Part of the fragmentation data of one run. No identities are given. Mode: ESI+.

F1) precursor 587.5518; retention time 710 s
mz           RA [%]
=========================
90.978       5
226.950      4
585.534      7
587.551      100

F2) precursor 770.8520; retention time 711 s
mz           RA [%]
=========================
90.979       7
158.964      13
226.952      100
227.952      4
294.939      6
362.927      22
430.914      14

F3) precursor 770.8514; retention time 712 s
mz           RA [%]
=========================
90.977       4
158.964      13
226.952      100
227.953      5
294.940      7
362.928      20
430.914      12

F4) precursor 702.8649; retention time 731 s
mz           RA [%]
=========================
90.977       6
158.964      20
226.952      100
227.955      4
294.940      6
362.926      14
430.914      7

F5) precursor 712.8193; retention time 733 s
mz           RA [%]
=========================
90.978       19
158.964      47
220.934      5
226.952      100
227.953      4
260.887      4
288.924      12
303.899      6
304.896      11
306.895      12
308.884      3
326.885      4
410.836      7
478.818      4

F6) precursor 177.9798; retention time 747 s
mz           RA [%]
=========================
84.961       15
91.055       6
95.973       5
111.968      6
118.922      10
120.981      4
134.959      5
138.962      14
139.966      5
148.965      5
153.960      4
154.942      5
156.973      27
168.926      15
170.966      9
172.953      6
174.985      100

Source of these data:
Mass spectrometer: impact
Run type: blank
Method: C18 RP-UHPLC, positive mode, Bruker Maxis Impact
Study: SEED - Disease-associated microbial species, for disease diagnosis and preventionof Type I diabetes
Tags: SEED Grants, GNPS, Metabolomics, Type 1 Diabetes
